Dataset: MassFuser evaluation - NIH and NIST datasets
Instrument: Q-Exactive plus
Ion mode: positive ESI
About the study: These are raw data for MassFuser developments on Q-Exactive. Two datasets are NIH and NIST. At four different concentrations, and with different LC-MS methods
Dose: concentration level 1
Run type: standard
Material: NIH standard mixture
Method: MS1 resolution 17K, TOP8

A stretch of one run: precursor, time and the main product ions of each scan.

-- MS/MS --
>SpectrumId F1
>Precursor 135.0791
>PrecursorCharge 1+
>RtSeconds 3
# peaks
93.0448; 1.000
94.0526; 0.854
135.0792; 0.552
84.0319; 0.097
95.0605; 0.030
83.0241; 0.027
95.0557; 0.024
68.0372; 0.016
56.0374; 0.014
81.0449; 0.011

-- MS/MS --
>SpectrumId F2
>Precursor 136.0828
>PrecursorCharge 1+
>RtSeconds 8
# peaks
93.0447; 1.000
94.0527; 0.702
134.0713; 0.551
84.0319; 0.128
136.0826; 0.093
95.0558; 0.088
83.0241; 0.034
95.0605; 0.032
56.0374; 0.020
81.0449; 0.013

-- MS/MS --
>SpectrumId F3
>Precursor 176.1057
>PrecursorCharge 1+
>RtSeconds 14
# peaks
135.0791; 1.000
134.0714; 0.430
176.1058; 0.420
82.0527; 0.219
108.0682; 0.127
94.0526; 0.111
95.0604; 0.100
153.0897; 0.047
93.0448; 0.047
161.0821; 0.042

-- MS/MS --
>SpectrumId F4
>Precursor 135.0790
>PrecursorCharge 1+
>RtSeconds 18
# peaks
93.0448; 1.000
94.0526; 0.905
135.0792; 0.570
84.0319; 0.095
83.0241; 0.029
95.0605; 0.026
95.0557; 0.025
68.0372; 0.021
56.0374; 0.014
67.0420; 0.012

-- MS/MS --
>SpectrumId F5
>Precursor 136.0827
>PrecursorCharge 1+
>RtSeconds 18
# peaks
93.0447; 1.000
94.0527; 0.683
134.0712; 0.563
84.0319; 0.131
136.0827; 0.089
95.0558; 0.085
83.0241; 0.032
95.0605; 0.029
56.0373; 0.017
109.0397; 0.015

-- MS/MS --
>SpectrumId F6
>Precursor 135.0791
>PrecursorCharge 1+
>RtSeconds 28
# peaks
93.0448; 1.000
94.0526; 0.882
135.0792; 0.565
84.0320; 0.093
83.0241; 0.029
95.0557; 0.028
95.0605; 0.025
68.0372; 0.022
56.0374; 0.015
67.0420; 0.013

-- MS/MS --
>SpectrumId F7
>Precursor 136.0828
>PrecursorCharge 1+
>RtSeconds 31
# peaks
93.0447; 1.000
94.0527; 0.708
134.0713; 0.568
84.0319; 0.125
136.0828; 0.090
95.0558; 0.083
83.0241; 0.036
95.0605; 0.032
56.0374; 0.018
68.0371; 0.014

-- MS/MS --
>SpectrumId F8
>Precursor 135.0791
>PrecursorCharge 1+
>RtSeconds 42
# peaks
93.0448; 1.000
94.0526; 0.913
135.0793; 0.567
84.0320; 0.092
95.0606; 0.029
95.0557; 0.027
83.0241; 0.027
68.0373; 0.024
56.0375; 0.015
67.0420; 0.012

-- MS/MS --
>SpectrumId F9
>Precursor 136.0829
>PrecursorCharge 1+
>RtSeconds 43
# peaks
93.0448; 1.000
94.0527; 0.702
134.0713; 0.565
84.0319; 0.125
136.0827; 0.089
95.0558; 0.084
83.0241; 0.037
95.0605; 0.033
56.0374; 0.017
109.0397; 0.015

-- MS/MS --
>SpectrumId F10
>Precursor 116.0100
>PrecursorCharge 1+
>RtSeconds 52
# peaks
86.0037; 1.000
95.0089; 0.349
62.0189; 0.305
76.9985; 0.204
106.9999; 0.126
79.0214; 0.118
56.9653; 0.114
108.9946; 0.074
60.0448; 0.055
63.9982; 0.037

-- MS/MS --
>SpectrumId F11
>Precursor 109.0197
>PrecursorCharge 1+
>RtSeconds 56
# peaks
86.0037; 1.000
95.0089; 0.362
76.9985; 0.206
87.0040; 0.098
56.9653; 0.091
79.0214; 0.082
62.0189; 0.054
63.9982; 0.033
71.9296; 0.020
74.9757; 0.017

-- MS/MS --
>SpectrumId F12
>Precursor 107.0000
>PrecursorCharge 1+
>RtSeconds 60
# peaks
86.0037; 1.000
95.0089; 0.348
76.9985; 0.217
62.0189; 0.085
79.0214; 0.076
56.9653; 0.075
63.9981; 0.034
87.0015; 0.029
79.0544; 0.027
71.9296; 0.027

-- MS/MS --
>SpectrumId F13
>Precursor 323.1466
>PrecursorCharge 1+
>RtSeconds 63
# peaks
323.1478; 1.000
245.0445; 0.523
305.0659; 0.115
295.0594; 0.083
310.1408; 0.065
79.0215; 0.065
246.0482; 0.063
246.9395; 0.054
228.9295; 0.043
263.9421; 0.042

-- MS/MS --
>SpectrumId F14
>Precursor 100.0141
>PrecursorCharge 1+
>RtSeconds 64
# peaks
86.0036; 1.000
95.0089; 0.358
76.9985; 0.221
56.9653; 0.160
63.9981; 0.079
79.0215; 0.072
59.0608; 0.068
87.0014; 0.033
88.0043; 0.029
82.0112; 0.026

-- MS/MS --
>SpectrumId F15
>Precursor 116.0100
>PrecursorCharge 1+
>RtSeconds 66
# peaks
86.0037; 1.000
95.0089; 0.394
62.0189; 0.224
76.9984; 0.217
56.9653; 0.115
79.0214; 0.113
106.9998; 0.101
108.9949; 0.064
70.0655; 0.038
72.9374; 0.036

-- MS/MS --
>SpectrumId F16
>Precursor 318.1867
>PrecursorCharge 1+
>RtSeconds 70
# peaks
180.9842; 1.000
181.0860; 0.594
162.9737; 0.503
283.1534; 0.357
259.1437; 0.279
84.9598; 0.222
240.9875; 0.164
276.1706; 0.128
303.0751; 0.086
198.9944; 0.080

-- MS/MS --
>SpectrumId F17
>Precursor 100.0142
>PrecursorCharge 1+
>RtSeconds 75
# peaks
86.0036; 1.000
95.0088; 0.338
76.9985; 0.224
56.9652; 0.148
79.0215; 0.071
63.9981; 0.069
59.0608; 0.060
87.0013; 0.036
88.0043; 0.029
82.0112; 0.027

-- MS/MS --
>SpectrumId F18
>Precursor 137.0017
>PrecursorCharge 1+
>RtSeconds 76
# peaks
116.0053; 1.000
86.0036; 0.305
106.9999; 0.282
91.0542; 0.124
95.0089; 0.121
76.9983; 0.086
125.0105; 0.084
117.0028; 0.080
128.9507; 0.074
119.0492; 0.064

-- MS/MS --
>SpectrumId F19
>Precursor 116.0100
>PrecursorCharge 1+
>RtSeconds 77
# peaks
86.0036; 1.000
95.0088; 0.389
62.0189; 0.312
76.9984; 0.218
56.9652; 0.165
107.0000; 0.124
79.0214; 0.116
108.9945; 0.068
60.0448; 0.060
72.9374; 0.055

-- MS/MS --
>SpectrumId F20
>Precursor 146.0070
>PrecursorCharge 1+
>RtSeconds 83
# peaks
116.0052; 1.000
122.0192; 0.631
119.0491; 0.483
106.9999; 0.259
91.0542; 0.142
86.0036; 0.127
121.9661; 0.115
125.0107; 0.095
124.0150; 0.081
79.0213; 0.070

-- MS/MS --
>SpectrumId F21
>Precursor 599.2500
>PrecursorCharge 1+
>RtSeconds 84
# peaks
299.0883; 1.000
249.1117; 0.271
227.0316; 0.203
300.0915; 0.084
290.0735; 0.046
85.0285; 0.045
71.0494; 0.044
289.0697; 0.040
223.0604; 0.019
291.0770; 0.015

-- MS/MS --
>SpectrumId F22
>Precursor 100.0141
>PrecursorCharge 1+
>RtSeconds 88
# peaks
86.0036; 1.000
95.0088; 0.348
76.9985; 0.225
56.9652; 0.184
63.9981; 0.077
79.0214; 0.072
59.0608; 0.071
88.0044; 0.037
87.0014; 0.031
82.0111; 0.027

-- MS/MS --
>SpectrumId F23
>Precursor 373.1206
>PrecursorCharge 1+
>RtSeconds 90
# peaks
180.9841; 1.000
227.0314; 0.908
84.9598; 0.601
162.9736; 0.441
313.1060; 0.277
177.0543; 0.183
195.0646; 0.151
102.9702; 0.094
86.0966; 0.092
198.9944; 0.074

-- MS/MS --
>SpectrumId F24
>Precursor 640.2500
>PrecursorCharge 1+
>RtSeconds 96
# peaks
299.0884; 1.000
227.0315; 0.176
297.0938; 0.161
317.0648; 0.136
300.0911; 0.085
367.1143; 0.061
298.0970; 0.032
314.0738; 0.026
365.1213; 0.025
85.0285; 0.015

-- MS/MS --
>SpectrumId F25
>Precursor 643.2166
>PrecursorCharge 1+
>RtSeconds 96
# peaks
299.0884; 1.000
227.0318; 0.200
300.0922; 0.133
163.0390; 0.067
298.0967; 0.027
318.0703; 0.016
297.0948; 0.015
317.0657; 0.015
228.0350; 0.014
367.1147; 0.014

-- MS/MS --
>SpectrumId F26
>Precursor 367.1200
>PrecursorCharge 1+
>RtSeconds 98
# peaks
367.1156; 1.000
152.0567; 0.365
307.0597; 0.228
349.1051; 0.100
190.0860; 0.059
277.0498; 0.051
319.0599; 0.026
249.0535; 0.017
89.1077; 0.009
231.1003; 0.008

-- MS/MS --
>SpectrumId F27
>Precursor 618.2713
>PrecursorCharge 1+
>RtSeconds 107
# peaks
342.1703; 1.000
311.1271; 0.887
296.1037; 0.322
237.0907; 0.146
279.1000; 0.119
312.1307; 0.114
343.1730; 0.110
280.1090; 0.088
248.0831; 0.019
281.0809; 0.015

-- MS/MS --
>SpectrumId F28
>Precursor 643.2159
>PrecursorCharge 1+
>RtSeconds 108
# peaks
299.0882; 1.000
300.0912; 0.232
163.0390; 0.225
227.0318; 0.168
301.0936; 0.100
318.0677; 0.057
317.0655; 0.043
367.1160; 0.032
297.0948; 0.031
325.0919; 0.031

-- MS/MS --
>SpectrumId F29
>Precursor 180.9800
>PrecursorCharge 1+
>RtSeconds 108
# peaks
84.9598; 1.000
152.1070; 0.921
159.0067; 0.376
153.1105; 0.163
162.9735; 0.161
102.9703; 0.154
157.0111; 0.134
61.0111; 0.102
121.0647; 0.097
163.0391; 0.089

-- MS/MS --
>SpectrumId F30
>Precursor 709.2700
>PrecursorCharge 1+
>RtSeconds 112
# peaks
342.1700; 1.000
311.1271; 0.984
296.1035; 0.308
367.1157; 0.235
368.1151; 0.188
343.1739; 0.140
279.1007; 0.138
237.0916; 0.137
312.1319; 0.108
280.1090; 0.081

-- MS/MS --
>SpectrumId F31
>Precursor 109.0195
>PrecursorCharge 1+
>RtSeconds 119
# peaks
86.0036; 1.000
95.0088; 0.370
87.0043; 0.254
76.9984; 0.202
56.9652; 0.088
79.0213; 0.073
67.0546; 0.040
63.9981; 0.030
96.0097; 0.026
62.0188; 0.025

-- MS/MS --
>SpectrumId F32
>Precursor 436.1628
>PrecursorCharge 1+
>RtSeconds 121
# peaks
257.0806; 1.000
273.0753; 0.304
274.0789; 0.155
137.0233; 0.128
147.0441; 0.128
85.0286; 0.118
258.0838; 0.084
153.0182; 0.072
163.0389; 0.041
127.0392; 0.041

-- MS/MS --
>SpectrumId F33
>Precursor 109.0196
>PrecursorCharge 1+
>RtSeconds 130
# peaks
86.0036; 1.000
95.0088; 0.355
87.0043; 0.314
76.9984; 0.197
56.9652; 0.086
79.0214; 0.075
63.9981; 0.032
77.9991; 0.032
96.0091; 0.029
67.0546; 0.022

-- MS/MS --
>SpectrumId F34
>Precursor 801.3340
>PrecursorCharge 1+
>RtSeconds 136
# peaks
355.2019; 1.000
144.0807; 0.219
212.1281; 0.123
356.2055; 0.104
224.1280; 0.018
145.0845; 0.015

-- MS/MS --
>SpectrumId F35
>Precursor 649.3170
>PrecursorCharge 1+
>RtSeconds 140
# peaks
239.1253; 1.000
355.2017; 0.565
433.1835; 0.460
301.1403; 0.251
144.0808; 0.161
183.1169; 0.095
212.1282; 0.078
240.1293; 0.067
356.2050; 0.064
434.1830; 0.060

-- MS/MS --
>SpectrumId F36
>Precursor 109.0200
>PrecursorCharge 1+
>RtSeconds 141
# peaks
86.0036; 1.000
95.0088; 0.394
87.0043; 0.351
76.9984; 0.208
56.9653; 0.096
79.0214; 0.071
63.9981; 0.038
96.0097; 0.036
77.9993; 0.034
81.0700; 0.029

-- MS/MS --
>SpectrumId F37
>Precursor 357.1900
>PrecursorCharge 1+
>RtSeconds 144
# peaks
192.1018; 1.000
357.1875; 0.449
193.1052; 0.244
165.0910; 0.195
145.0841; 0.069
144.0808; 0.062
311.1269; 0.043
166.0943; 0.041
150.0677; 0.039
213.1315; 0.037

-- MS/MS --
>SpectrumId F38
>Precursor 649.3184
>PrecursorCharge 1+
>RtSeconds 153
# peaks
239.1252; 1.000
433.1832; 0.446
301.1400; 0.274
183.1169; 0.082
240.1283; 0.054
434.1871; 0.048
143.0851; 0.046
201.1272; 0.041
147.0441; 0.032
153.0184; 0.030

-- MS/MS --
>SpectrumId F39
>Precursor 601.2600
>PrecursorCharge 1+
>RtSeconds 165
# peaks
601.2618; 1.000
84.0809; 0.125
207.0658; 0.125
467.3688; 0.065
104.0812; 0.063
504.1465; 0.060
482.7560; 0.059
147.0452; 0.058
193.9931; 0.056
81.0702; 0.052

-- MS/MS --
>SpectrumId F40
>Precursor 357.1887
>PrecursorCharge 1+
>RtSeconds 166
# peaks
192.1018; 1.000
357.1880; 0.535
193.1052; 0.234
165.0910; 0.220
178.0862; 0.096
190.0862; 0.059
151.0758; 0.052
166.0944; 0.047
150.0675; 0.041
189.0760; 0.041

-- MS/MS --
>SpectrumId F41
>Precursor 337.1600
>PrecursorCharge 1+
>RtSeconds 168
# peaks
337.1615; 1.000
319.0598; 0.275
287.0555; 0.081
320.0637; 0.047
163.0389; 0.045
293.1015; 0.022
291.0645; 0.022
323.1152; 0.021
277.0703; 0.021
231.0655; 0.018

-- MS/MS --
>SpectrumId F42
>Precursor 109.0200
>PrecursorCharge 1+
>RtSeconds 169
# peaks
86.0036; 1.000
87.0042; 0.442
95.0088; 0.356
76.9984; 0.219
56.9653; 0.098
79.0214; 0.080
77.9991; 0.038
96.0098; 0.036
63.9982; 0.031
67.0545; 0.025

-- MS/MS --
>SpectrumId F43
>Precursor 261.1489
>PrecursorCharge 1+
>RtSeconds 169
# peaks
183.1168; 1.000
201.1274; 0.882
135.0804; 0.715
143.0856; 0.595
261.1504; 0.569
119.0855; 0.564
131.0855; 0.490
229.1223; 0.479
109.0647; 0.383
147.0806; 0.349

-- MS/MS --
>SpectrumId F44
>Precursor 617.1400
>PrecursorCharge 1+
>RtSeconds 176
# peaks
331.0994; 1.000
337.1620; 0.359
332.1026; 0.108
356.1853; 0.056
617.1471; 0.046
163.0389; 0.044
85.0285; 0.039
91.9263; 0.034
72.8848; 0.031
303.1210; 0.028

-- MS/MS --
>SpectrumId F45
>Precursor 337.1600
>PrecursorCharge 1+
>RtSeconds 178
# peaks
319.0597; 1.000
337.1616; 0.614
320.0628; 0.172
291.0645; 0.161
263.0696; 0.090
163.0386; 0.042
292.0675; 0.024
293.1014; 0.019
264.0743; 0.017
235.0756; 0.015

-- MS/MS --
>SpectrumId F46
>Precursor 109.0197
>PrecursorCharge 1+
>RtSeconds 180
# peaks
86.0035; 1.000
87.0042; 0.459
95.0088; 0.378
76.9984; 0.220
56.9652; 0.107
79.0213; 0.078
77.9991; 0.048
96.0096; 0.042
63.9981; 0.035
67.0545; 0.025

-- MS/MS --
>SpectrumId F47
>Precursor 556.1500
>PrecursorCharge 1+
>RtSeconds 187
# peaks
341.0658; 1.000
279.0647; 0.806
295.0594; 0.586
251.0699; 0.497
253.0496; 0.382
297.0750; 0.241
187.0391; 0.227
139.0389; 0.218
233.0593; 0.195
181.0496; 0.184

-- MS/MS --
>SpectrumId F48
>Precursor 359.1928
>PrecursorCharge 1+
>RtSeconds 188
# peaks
193.1053; 1.000
194.1076; 0.851
192.1019; 0.695
359.1943; 0.471
166.0944; 0.245
165.0910; 0.184
167.0966; 0.154
195.1101; 0.100
151.0709; 0.037
150.0673; 0.035

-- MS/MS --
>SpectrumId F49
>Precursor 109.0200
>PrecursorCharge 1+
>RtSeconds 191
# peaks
86.0036; 1.000
87.0042; 0.491
95.0088; 0.355
76.9984; 0.200
56.9652; 0.099
79.0214; 0.077
96.0096; 0.045
77.9991; 0.044
63.9980; 0.028
67.0545; 0.020

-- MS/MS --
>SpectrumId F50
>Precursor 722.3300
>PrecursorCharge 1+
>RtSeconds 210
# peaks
366.1888; 1.000
264.1564; 0.293
379.1367; 0.176
319.1151; 0.108
367.1933; 0.103
166.0845; 0.072
348.1786; 0.053
137.0601; 0.049
268.1157; 0.030
111.0803; 0.027

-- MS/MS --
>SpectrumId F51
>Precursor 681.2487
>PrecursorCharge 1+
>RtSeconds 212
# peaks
150.0914; 1.000
168.0342; 0.399
196.0969; 0.151
136.0756; 0.087
208.0291; 0.074
194.0809; 0.068
151.0944; 0.063
566.1818; 0.042
371.0935; 0.038
165.0546; 0.034

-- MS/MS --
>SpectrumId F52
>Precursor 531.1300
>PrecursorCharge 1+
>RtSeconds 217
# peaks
295.0571; 1.000
177.0546; 0.731
163.0389; 0.312
145.0283; 0.251
259.0575; 0.220
296.0609; 0.098
178.0581; 0.039
165.0546; 0.038
117.0335; 0.038
111.0805; 0.036

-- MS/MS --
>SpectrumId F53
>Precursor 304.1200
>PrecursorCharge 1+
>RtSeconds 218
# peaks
273.0755; 1.000
203.0338; 0.146
217.0854; 0.142
274.0786; 0.114
189.0545; 0.086
245.0810; 0.063
203.0698; 0.059
215.0713; 0.029
237.1246; 0.028
227.0715; 0.026

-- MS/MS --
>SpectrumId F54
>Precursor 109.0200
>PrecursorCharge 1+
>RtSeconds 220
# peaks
86.0035; 1.000
87.0041; 0.591
95.0088; 0.379
76.9984; 0.210
56.9652; 0.112
79.0214; 0.068
77.9990; 0.057
96.0095; 0.055
63.9981; 0.034
67.0546; 0.028

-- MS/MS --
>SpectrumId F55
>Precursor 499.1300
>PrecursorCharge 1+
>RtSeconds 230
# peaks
337.0681; 1.000
264.1550; 0.418
197.0808; 0.288
333.1673; 0.182
60.0253; 0.172
82.9645; 0.153

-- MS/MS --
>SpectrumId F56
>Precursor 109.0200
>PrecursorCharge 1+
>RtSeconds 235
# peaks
86.0036; 1.000
87.0042; 0.742
95.0088; 0.382
76.9984; 0.197
56.9652; 0.097
96.0095; 0.069
79.0214; 0.067
77.9991; 0.065
67.0545; 0.044
63.9981; 0.039

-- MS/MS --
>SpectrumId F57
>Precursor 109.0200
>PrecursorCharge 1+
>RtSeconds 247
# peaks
86.0036; 1.000
87.0042; 0.748
95.0088; 0.373
76.9985; 0.208
56.9652; 0.102
77.9992; 0.072
79.0215; 0.070
96.0095; 0.069
67.0545; 0.054
63.9982; 0.037

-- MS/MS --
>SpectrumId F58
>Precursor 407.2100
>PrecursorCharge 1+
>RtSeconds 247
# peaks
167.0703; 1.000
137.0598; 0.878
193.0860; 0.587
163.0755; 0.255
217.1227; 0.159
207.1016; 0.123
168.0768; 0.061
131.0489; 0.054
203.1067; 0.046
161.0602; 0.044

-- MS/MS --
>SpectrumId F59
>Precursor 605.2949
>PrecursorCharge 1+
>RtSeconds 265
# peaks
163.0390; 1.000
605.2936; 0.937
325.1023; 0.184
323.1468; 0.104
164.0429; 0.084
131.0493; 0.082
145.0286; 0.077
151.0390; 0.073
135.0440; 0.058
303.1206; 0.030

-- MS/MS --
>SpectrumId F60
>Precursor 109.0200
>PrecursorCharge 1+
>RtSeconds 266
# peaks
86.0035; 1.000
87.0042; 0.938
95.0088; 0.377
76.9984; 0.213
56.9652; 0.101
96.0095; 0.087
77.9990; 0.087
79.0214; 0.068
67.0546; 0.044
63.9982; 0.030

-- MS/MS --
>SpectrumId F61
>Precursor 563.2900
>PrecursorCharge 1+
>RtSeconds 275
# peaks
563.2831; 1.000
266.1359; 0.799
267.1398; 0.141
319.1520; 0.043
177.0552; 0.042
249.1120; 0.039
416.2151; 0.037
142.0630; 0.030
340.1978; 0.027
266.1073; 0.026

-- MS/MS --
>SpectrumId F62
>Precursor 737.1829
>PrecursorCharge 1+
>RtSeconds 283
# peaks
337.0680; 1.000
423.1051; 0.457
338.0715; 0.107
424.1088; 0.061

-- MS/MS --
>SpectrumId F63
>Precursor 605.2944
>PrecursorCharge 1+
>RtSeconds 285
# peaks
291.1559; 1.000
605.2928; 0.993
163.0389; 0.766
323.1459; 0.124
292.1613; 0.059
164.0427; 0.057
135.0444; 0.038
145.0295; 0.031
353.6693; 0.029
110.8786; 0.028

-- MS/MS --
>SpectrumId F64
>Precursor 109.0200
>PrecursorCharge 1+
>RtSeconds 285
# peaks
86.0035; 1.000
87.0041; 0.980
95.0088; 0.377
76.9983; 0.207
56.9652; 0.119
96.0094; 0.109
77.9991; 0.088
79.0214; 0.086
63.9980; 0.035
72.9372; 0.028

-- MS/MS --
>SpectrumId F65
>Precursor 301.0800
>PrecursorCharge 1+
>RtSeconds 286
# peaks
99.0440; 1.000
301.0821; 0.800
255.0780; 0.708
283.0726; 0.277
71.0494; 0.218
95.0491; 0.144
237.0677; 0.140
153.0183; 0.109
223.0520; 0.101
265.0622; 0.082

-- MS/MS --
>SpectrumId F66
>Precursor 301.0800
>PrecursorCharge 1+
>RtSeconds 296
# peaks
99.0440; 1.000
301.0831; 0.821
255.0780; 0.722
283.0726; 0.289
71.0494; 0.215
95.0491; 0.153
237.0677; 0.135
223.0521; 0.107
265.0624; 0.086
153.0183; 0.074

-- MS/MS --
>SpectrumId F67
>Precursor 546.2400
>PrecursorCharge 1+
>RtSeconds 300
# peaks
255.0542; 1.000
546.2390; 0.356
273.0638; 0.257
163.0390; 0.144
528.2265; 0.107
237.0439; 0.099
197.0481; 0.078
179.0378; 0.077
223.0281; 0.076
381.0861; 0.075

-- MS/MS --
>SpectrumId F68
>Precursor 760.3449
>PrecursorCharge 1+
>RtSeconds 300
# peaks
337.2042; 1.000
355.2158; 0.682
213.0798; 0.282
187.0644; 0.282
231.0905; 0.170
584.3101; 0.160
457.2194; 0.104
426.2901; 0.093
319.1956; 0.083
353.2366; 0.080

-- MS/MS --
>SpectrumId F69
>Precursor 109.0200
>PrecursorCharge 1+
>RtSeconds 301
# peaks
87.0041; 1.000
86.0034; 0.959
95.0088; 0.403
76.9984; 0.189
96.0093; 0.127
77.9990; 0.109
56.9652; 0.104
79.0215; 0.069
81.0699; 0.045
67.0546; 0.041

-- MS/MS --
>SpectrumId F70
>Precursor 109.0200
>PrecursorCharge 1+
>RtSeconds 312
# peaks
87.0041; 1.000
86.0035; 0.862
95.0088; 0.381
76.9983; 0.191
56.9653; 0.110
96.0094; 0.109
77.9990; 0.096
79.0214; 0.078
67.0544; 0.028
63.9980; 0.024

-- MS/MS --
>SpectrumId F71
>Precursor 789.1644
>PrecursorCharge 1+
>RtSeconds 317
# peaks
163.0389; 1.000
303.0681; 0.917
465.1006; 0.412
185.0207; 0.402
233.0261; 0.122
627.1388; 0.110
215.0171; 0.105
285.0576; 0.099
377.0501; 0.084
539.0777; 0.082

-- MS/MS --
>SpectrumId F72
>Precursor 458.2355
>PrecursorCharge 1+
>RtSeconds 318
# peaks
458.2351; 1.000
354.1895; 0.104
254.1360; 0.084
245.0468; 0.047
220.0702; 0.034
165.0549; 0.032
227.0289; 0.019
219.0637; 0.018
141.0518; 0.014
267.0671; 0.011

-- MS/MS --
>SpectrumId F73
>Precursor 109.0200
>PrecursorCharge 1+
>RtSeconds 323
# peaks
87.0041; 1.000
86.0034; 0.831
95.0088; 0.318
76.9984; 0.179
96.0094; 0.113
56.9652; 0.099
77.9990; 0.088
79.0215; 0.061
67.0546; 0.054
63.9980; 0.027

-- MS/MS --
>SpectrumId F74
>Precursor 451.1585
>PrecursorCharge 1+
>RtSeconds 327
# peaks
451.1564; 1.000
274.1799; 0.899
218.0550; 0.876
225.0728; 0.741
231.0289; 0.555
256.1690; 0.475
214.1591; 0.448
196.0605; 0.421
215.1431; 0.322
167.0680; 0.298

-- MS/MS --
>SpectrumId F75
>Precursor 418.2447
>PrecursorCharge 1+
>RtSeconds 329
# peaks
324.1340; 1.000
296.1387; 0.862
341.1611; 0.803
387.0716; 0.219
165.0549; 0.213
313.0333; 0.132
255.0636; 0.127
211.0366; 0.116
325.1369; 0.096
297.1416; 0.090

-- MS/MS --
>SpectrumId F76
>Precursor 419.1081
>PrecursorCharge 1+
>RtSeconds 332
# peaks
419.1103; 1.000
324.1340; 0.750
296.1388; 0.704
341.1610; 0.539
165.0546; 0.440
177.0910; 0.306
325.1373; 0.267
255.0625; 0.260
297.1409; 0.254
387.0704; 0.243

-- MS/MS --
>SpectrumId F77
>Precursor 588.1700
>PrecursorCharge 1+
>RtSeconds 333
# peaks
346.1570; 1.000
347.1599; 0.165
434.1722; 0.144
500.1601; 0.136
124.9998; 0.101
328.1462; 0.082
163.0389; 0.072
588.1765; 0.052
426.1225; 0.039
392.1620; 0.038

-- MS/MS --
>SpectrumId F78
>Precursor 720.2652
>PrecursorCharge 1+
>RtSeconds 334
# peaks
240.0766; 1.000
228.0770; 0.339
190.0861; 0.317
352.1185; 0.234
395.1693; 0.223
123.0437; 0.204
426.1565; 0.179
199.0865; 0.176
444.1662; 0.166
187.1117; 0.143

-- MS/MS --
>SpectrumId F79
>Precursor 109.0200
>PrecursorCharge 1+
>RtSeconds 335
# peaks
87.0041; 1.000
86.0034; 0.795
95.0088; 0.342
76.9984; 0.163
96.0094; 0.125
77.9990; 0.114
56.9652; 0.109
79.0215; 0.062
67.0546; 0.035
85.0069; 0.031

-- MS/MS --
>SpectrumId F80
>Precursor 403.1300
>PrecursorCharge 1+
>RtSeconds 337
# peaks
241.0858; 1.000
257.0919; 0.369
229.0973; 0.244
217.0860; 0.232
294.0858; 0.214
151.0753; 0.193
177.0910; 0.138
137.0233; 0.131
337.1436; 0.127
131.0491; 0.117

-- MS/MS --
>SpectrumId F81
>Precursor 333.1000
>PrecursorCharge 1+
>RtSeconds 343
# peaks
209.0445; 1.000
210.0477; 0.061
151.0389; 0.050
169.0494; 0.043
193.0495; 0.041
289.0496; 0.035
137.0598; 0.032
167.0340; 0.030
305.0797; 0.028
181.0500; 0.022

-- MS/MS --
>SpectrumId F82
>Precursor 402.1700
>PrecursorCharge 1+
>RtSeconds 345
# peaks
151.0754; 1.000
177.0910; 0.830
257.0919; 0.619
221.0811; 0.609
217.0858; 0.562
179.0701; 0.529
229.0973; 0.456
337.1427; 0.340
165.0547; 0.329
147.0441; 0.237

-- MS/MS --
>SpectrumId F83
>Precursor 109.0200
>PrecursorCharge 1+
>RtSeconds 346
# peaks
87.0041; 1.000
86.0034; 0.741
95.0088; 0.302
76.9984; 0.178
96.0093; 0.112
56.9652; 0.095
77.9990; 0.091
67.0546; 0.064
79.0214; 0.055
81.0699; 0.038

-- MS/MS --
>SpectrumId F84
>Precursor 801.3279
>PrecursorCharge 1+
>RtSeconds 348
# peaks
399.1419; 1.000
189.0521; 0.643
393.1508; 0.408
380.1432; 0.359
379.1346; 0.296
427.1689; 0.284
413.1560; 0.186
216.0754; 0.177
365.1209; 0.162
233.0772; 0.143

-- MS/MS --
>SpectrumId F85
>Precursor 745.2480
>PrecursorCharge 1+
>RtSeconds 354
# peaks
337.0680; 1.000
309.0726; 0.939
369.0949; 0.315
215.0315; 0.101
310.0759; 0.098
338.0722; 0.090
202.0241; 0.044
399.1428; 0.044
299.0888; 0.039
370.0995; 0.037

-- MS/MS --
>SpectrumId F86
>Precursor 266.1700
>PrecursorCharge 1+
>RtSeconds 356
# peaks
266.1724; 1.000
249.1021; 0.868
203.1432; 0.123
234.0558; 0.055
175.1481; 0.037
212.0334; 0.035
79.0214; 0.023
225.0518; 0.022
231.1378; 0.021
117.0695; 0.020

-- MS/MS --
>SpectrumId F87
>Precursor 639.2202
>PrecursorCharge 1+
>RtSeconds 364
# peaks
401.1572; 1.000
261.0518; 0.585
299.0883; 0.252
402.1596; 0.133
85.0285; 0.126
262.0554; 0.071
241.0470; 0.053
300.0917; 0.051
129.0546; 0.047
145.0493; 0.041

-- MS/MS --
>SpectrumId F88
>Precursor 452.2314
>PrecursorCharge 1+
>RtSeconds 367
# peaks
153.0546; 1.000
203.1066; 0.485
179.0702; 0.131
211.0965; 0.112
123.0441; 0.086
343.1546; 0.072
154.0582; 0.044
185.0959; 0.040
204.1099; 0.034
123.0807; 0.032

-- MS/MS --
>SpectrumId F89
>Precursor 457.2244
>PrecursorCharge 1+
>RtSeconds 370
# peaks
220.0707; 1.000
457.2236; 0.476
177.0522; 0.466
219.0629; 0.349
221.0757; 0.086
205.0469; 0.071
245.0782; 0.067
261.1462; 0.048
379.1755; 0.034
178.0553; 0.029

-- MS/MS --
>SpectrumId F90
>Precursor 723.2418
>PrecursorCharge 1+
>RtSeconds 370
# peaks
345.0734; 1.000
401.1568; 0.120
346.0768; 0.108
299.0883; 0.070
190.0861; 0.055
97.0649; 0.038
191.0894; 0.034
353.1223; 0.025
354.1254; 0.023
139.1113; 0.021

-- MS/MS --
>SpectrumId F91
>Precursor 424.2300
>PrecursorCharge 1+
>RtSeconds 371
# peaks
379.1752; 1.000
347.1854; 0.318
424.2357; 0.141
329.1752; 0.136
380.1772; 0.125
219.0655; 0.087
283.1688; 0.074
348.1894; 0.053
105.0699; 0.029
246.1486; 0.028

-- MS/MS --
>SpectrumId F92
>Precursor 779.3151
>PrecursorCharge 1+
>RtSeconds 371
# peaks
457.2200; 1.000
401.1572; 0.848
220.0707; 0.835
219.0629; 0.360
177.0522; 0.329
299.0881; 0.320
458.2244; 0.189
402.1612; 0.093
221.0767; 0.073
205.0474; 0.046

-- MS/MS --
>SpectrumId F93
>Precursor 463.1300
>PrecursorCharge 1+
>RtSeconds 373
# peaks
177.0434; 1.000
279.0172; 0.468
56.9652; 0.417
219.0650; 0.397
84.9598; 0.326
161.0123; 0.326
143.0015; 0.293
195.0538; 0.254
417.1236; 0.241
333.0640; 0.220

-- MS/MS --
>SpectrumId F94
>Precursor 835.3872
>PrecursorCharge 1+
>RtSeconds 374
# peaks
457.2199; 1.000
220.0707; 0.854
177.0523; 0.330
219.0629; 0.326
458.2236; 0.132
221.0762; 0.065
205.0471; 0.037
261.1446; 0.033
133.0624; 0.024
135.0416; 0.019

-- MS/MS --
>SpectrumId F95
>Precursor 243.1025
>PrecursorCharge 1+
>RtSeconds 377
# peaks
228.0787; 1.000
243.1024; 0.535
199.0335; 0.358
208.0390; 0.107
229.0818; 0.061
190.0283; 0.054
56.9653; 0.040
213.0401; 0.035
200.0372; 0.017
225.0922; 0.016

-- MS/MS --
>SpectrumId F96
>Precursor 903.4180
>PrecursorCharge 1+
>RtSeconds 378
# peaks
457.2205; 1.000
220.0709; 0.702
177.0524; 0.240
219.0635; 0.232
458.2237; 0.121
221.0761; 0.045
85.0286; 0.036
469.1809; 0.022
261.1457; 0.019
145.0493; 0.018

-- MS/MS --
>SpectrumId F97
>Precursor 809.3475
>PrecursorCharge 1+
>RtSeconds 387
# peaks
454.1739; 1.000
455.1769; 0.407
377.2306; 0.254
345.2038; 0.210
239.0705; 0.163
809.3535; 0.119
219.0649; 0.045
346.2064; 0.045
378.2288; 0.041
209.1155; 0.026

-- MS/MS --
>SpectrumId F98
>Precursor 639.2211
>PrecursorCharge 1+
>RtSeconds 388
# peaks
299.0883; 1.000
261.0518; 0.863
241.0472; 0.726
219.0653; 0.639
401.1568; 0.633
125.0573; 0.206
81.0313; 0.202
239.0702; 0.089
300.0916; 0.080
402.1605; 0.078

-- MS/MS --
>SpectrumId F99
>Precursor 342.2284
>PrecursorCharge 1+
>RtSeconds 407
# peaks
203.1065; 1.000
153.0546; 0.696
179.0701; 0.396
123.0440; 0.280
137.0594; 0.237
107.0492; 0.184
153.0184; 0.140
185.0961; 0.116
161.0596; 0.112
58.0656; 0.063

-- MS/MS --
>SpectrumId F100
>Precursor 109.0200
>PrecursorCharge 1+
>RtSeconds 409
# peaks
87.0041; 1.000
86.0034; 0.765
95.0088; 0.312
76.9984; 0.146
56.9652; 0.121
96.0094; 0.111
77.9990; 0.085
79.0215; 0.064
67.0546; 0.063
81.0700; 0.039

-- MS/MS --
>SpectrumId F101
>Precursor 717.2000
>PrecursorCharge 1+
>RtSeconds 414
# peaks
419.1091; 1.000
381.2012; 0.245
419.0510; 0.185
255.0628; 0.151
165.0548; 0.140
420.1143; 0.114
187.0368; 0.105
211.0371; 0.068
420.0605; 0.019
385.0879; 0.014

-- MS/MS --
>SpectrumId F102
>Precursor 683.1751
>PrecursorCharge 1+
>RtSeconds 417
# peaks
385.0894; 1.000
325.0676; 0.165
386.0928; 0.125
294.0499; 0.043

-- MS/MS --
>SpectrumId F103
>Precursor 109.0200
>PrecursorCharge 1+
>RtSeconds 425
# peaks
87.0041; 1.000
86.0033; 0.612
95.0087; 0.271
76.9983; 0.143
77.9989; 0.093
96.0096; 0.089
56.9652; 0.088
79.0215; 0.045
67.0545; 0.038
81.0700; 0.026

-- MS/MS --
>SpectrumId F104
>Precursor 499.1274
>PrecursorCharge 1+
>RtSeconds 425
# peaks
398.0807; 1.000
416.0919; 0.809
153.0544; 0.472
380.0696; 0.292
384.0657; 0.222
365.0485; 0.179
399.0882; 0.165
383.0608; 0.145
329.0111; 0.135
366.0540; 0.077

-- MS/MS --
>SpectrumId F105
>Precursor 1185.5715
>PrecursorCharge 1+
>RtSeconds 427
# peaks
234.0712; 1.000
604.2817; 0.692
433.1919; 0.339
343.1241; 0.252
172.0345; 0.116
262.1022; 0.107
244.0917; 0.086
605.2840; 0.072
415.1822; 0.057
235.0749; 0.037

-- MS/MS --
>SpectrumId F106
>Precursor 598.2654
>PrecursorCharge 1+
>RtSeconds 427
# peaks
598.2669; 1.000
264.0751; 0.788
246.0646; 0.705
427.1747; 0.426
274.0954; 0.260
218.0702; 0.256
256.0851; 0.191
445.1840; 0.184
192.0536; 0.180
417.1532; 0.148

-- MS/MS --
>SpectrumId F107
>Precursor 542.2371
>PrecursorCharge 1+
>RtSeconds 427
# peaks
144.1019; 1.000
542.2386; 0.479
172.1331; 0.454
343.2228; 0.432
172.0968; 0.400
148.0392; 0.320
72.0810; 0.261
202.0498; 0.207
272.1486; 0.147
122.0600; 0.091

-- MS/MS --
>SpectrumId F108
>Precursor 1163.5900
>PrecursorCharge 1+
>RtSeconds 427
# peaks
234.0712; 1.000
604.2817; 0.950
433.1920; 0.393
343.1241; 0.293
172.0343; 0.128
605.2850; 0.126
262.1023; 0.112
244.0916; 0.094
144.1019; 0.094
172.1330; 0.083

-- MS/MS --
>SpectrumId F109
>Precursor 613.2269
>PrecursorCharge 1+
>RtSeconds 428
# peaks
460.1502; 1.000
268.0869; 0.370
370.1553; 0.364
442.1391; 0.345
296.1186; 0.252
226.0400; 0.183
227.0613; 0.183
315.1006; 0.182
199.0287; 0.171
286.0975; 0.165

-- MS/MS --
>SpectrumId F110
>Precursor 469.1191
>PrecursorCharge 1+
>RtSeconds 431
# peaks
368.0705; 1.000
386.0810; 0.793
350.0612; 0.276
298.9997; 0.189
148.0392; 0.189
369.0730; 0.171
123.0439; 0.133
202.0504; 0.124
387.0840; 0.104
297.9922; 0.061

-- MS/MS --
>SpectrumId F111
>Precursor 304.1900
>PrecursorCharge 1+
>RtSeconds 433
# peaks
304.1877; 1.000
253.0858; 0.982
221.1073; 0.212
203.0338; 0.197
206.1154; 0.195
273.0757; 0.191
150.0892; 0.177
199.0393; 0.163
254.0892; 0.122
211.0382; 0.064

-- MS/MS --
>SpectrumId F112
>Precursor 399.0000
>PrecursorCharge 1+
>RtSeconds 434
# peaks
339.9901; 1.000
366.9770; 0.443
355.0135; 0.191
165.0547; 0.187
166.0580; 0.137
340.9935; 0.108
320.0442; 0.077
324.9663; 0.066
367.9804; 0.053
338.9820; 0.041

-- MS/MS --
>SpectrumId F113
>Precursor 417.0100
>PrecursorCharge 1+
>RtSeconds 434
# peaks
339.9900; 1.000
366.9771; 0.563
197.0808; 0.373
355.0135; 0.337
340.9969; 0.328
111.0804; 0.211
155.0702; 0.114
320.0443; 0.074
338.9823; 0.058
123.0804; 0.055

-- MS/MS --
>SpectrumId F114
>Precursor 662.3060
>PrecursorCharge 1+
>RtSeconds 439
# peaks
616.3018; 1.000
326.1395; 0.218
617.3043; 0.197
337.1431; 0.077
291.1372; 0.041
616.2014; 0.041
308.1260; 0.038
295.0954; 0.037
86.0964; 0.032
476.2528; 0.030

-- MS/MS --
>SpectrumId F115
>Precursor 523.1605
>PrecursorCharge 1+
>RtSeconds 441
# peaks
369.0971; 1.000
354.0736; 0.286
339.0499; 0.169
315.0850; 0.146
137.0599; 0.130
370.0997; 0.073
309.1541; 0.057
343.0808; 0.056
151.0757; 0.052
95.0495; 0.051

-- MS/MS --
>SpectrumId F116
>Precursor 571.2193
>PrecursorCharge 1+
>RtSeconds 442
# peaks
193.0495; 1.000
277.1066; 0.660
295.1169; 0.538
194.0526; 0.062
278.1096; 0.059
296.1195; 0.050
259.0972; 0.045
217.0496; 0.031
268.2279; 0.026
447.3466; 0.026

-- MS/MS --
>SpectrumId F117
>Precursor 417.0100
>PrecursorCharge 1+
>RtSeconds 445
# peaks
339.9901; 1.000
366.9771; 0.533
340.9968; 0.333
355.0136; 0.315
320.0443; 0.083
367.9808; 0.055
338.9821; 0.046
324.9662; 0.036
356.0169; 0.035
325.9738; 0.029

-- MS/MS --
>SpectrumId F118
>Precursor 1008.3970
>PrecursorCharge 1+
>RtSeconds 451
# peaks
479.1577; 1.000
388.1030; 0.386
480.1606; 0.129
249.0633; 0.103
552.2282; 0.094
389.1063; 0.041
387.0945; 0.023
223.0606; 0.013
553.2292; 0.013
188.0314; 0.012
